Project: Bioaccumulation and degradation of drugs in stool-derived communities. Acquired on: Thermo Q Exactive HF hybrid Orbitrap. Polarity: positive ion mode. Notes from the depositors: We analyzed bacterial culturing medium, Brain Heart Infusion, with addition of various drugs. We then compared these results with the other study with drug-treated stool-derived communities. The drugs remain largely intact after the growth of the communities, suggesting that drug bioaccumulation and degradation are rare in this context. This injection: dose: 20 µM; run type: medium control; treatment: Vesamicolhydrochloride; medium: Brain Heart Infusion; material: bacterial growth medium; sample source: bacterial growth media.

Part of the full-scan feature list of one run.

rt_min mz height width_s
3.05 551.1953 5.0e5 2
3.05 251.6712 4.5e5 3
3.05 401.2632 4.4e5 3
3.05 265.6746 4.2e5 5
3.05 294.6769 4.0e5 3
3.05 291.1555 3.8e5 4
3.05 389.2147 3.7e5 3
3.06 349.1723 2.2e6 2
3.06 390.1988 1.5e6 2
3.06 259.6275 1.4e6 3
3.06 238.1658 8.0e5 3
3.06 377.1672 6.2e5 3
3.06 401.8957 5.9e5 2
3.06 587.8039 4.5e5 3
3.06 518.2472 4.4e5 2
3.06 631.3682 4.3e5 2
3.06 388.7128 4.1e5 3
3.06 293.1362 3.9e5 2
3.06 236.1558 3.7e5 2
3.06 485.9738 3.4e5 4
3.06 321.1776 3.3e5 2
3.06 491.7887 1.9e6 3
3.06 300.1978 6.5e5 3
3.06 200.6372 6.4e5 3
3.06 587.3104 5.1e5 2
3.06 458.7775 3.5e5 2
3.06 400.2675 3.4e5 2
3.07 328.1948 8.3e5 2
3.07 420.7148 6.8e5 3
3.07 156.5928 5.8e5 3
3.07 484.7807 4.9e5 2
3.07 373.1778 3.5e5 3
3.08 151.0355 1.1e6 3
3.08 380.2173 9.2e5 3
3.08 142.5897 7.1e5 3
3.08 187.6294 7.2e5 3
3.08 201.6325 4.5e5 3
3.08 261.0373 4.0e5 2
3.09 352.1177 9.8e5 2
3.09 346.2454 6.7e5 3
3.09 173.6263 4.3e5 3
3.09 216.6322 4.0e5 3
3.09 202.6346 3.8e5 3
3.10 303.2143 2.4e6 3
3.10 166.1139 1.2e6 3
3.10 152.1108 8.4e5 3
3.10 312.1782 4.7e5 5
3.10 477.7728 3.8e5 3
3.11 275.2081 3.3e6 3
3.11 230.1432 3.8e5 3
3.11 376.2560 3.7e5 3
3.11 266.6584 1.3e6 3
3.11 357.6938 9.2e5 3
3.11 532.3094 6.3e5 2
3.11 412.2310 5.0e5 3
3.11 362.2403 3.9e5 3
3.13 84.0812 1.0e6 30
3.15 426.2231 8.1e5 3
3.15 390.7047 1.8e6 3
3.15 322.1751 5.1e5 5
3.16 260.8055 4.5e5 3
3.18 90.0554 4.0e6 3
3.22 116.0709 2.7e6 8
3.22 120.0810 1.6e6 17
3.22 129.1388 4.4e5 15
3.22 203.2232 3.6e5 12
3.22 118.0654 2.1e6 12
3.22 114.0916 1.1e6 16
3.25 72.0813 2.4e6 6
3.25 86.0605 1.3e6 5
3.27 125.9865 1.1e6 14
3.27 214.0802 4.2e5 8
3.30 86.0605 1.4e6 2
3.30 114.0916 1.1e6 5
3.30 167.0129 7.8e5 15
3.30 104.0710 1.5e6 5
3.30 87.0445 3.3e5 40
3.31 426.2231 8.9e5 7
3.32 86.0605 1.4e6 5
3.33 72.0813 2.4e6 7
3.33 74.0970 1.5e6 13
3.33 102.0553 8.8e5 24
3.34 100.0761 1.3e6 9
3.34 61.0402 7.6e5 10
3.34 95.0495 6.8e5 21
3.36 118.0654 2.3e6 6
3.36 214.1002 3.9e5 20
3.37 144.0656 5.3e5 27
3.37 214.1018 4.5e5 15
3.39 100.0760 1.4e6 2
3.39 86.0605 1.6e6 10
3.41 118.0654 2.3e6 3
3.41 214.0775 3.9e5 33
3.41 86.0604 1.3e6 2
3.42 60.0450 1.2e6 11
3.43 215.0164 4.2e5 20
3.44 116.0709 2.2e6 12
3.46 72.0813 2.4e6 12
3.46 100.0761 1.4e6 15
3.46 114.0916 1.3e6 13
3.48 118.0654 2.3e6 18
3.48 102.1281 8.6e5 24
3.51 61.0402 8.7e5 3
3.55 60.0450 1.3e6 5
3.55 114.0916 1.3e6 7
3.55 74.0969 1.2e6 5
3.55 61.0402 9.2e5 2
3.57 90.0554 4.3e6 2
3.57 116.0709 2.0e6 11
3.60 61.0402 9.5e5 5
3.61 120.0810 1.2e6 8
3.62 72.0813 2.1e6 2
3.63 537.5357 5.1e5 8
3.64 86.0605 8.9e5 10
3.64 72.0813 2.2e6 2
3.64 132.1055 3.6e5 3
3.65 90.0554 4.1e6 7
3.65 125.0711 7.3e5 32
3.66 680.4808 3.6e5 9
3.67 166.0974 4.1e5 13
3.68 84.0812 6.3e5 4
3.69 102.1281 1.1e6 10
3.71 60.0450 1.5e6 8
3.71 114.0916 1.1e6 5
3.73 72.0813 2.0e6 3
3.77 84.0812 8.6e5 5
3.78 79.0218 3.9e6 2
3.78 86.0605 7.7e5 1
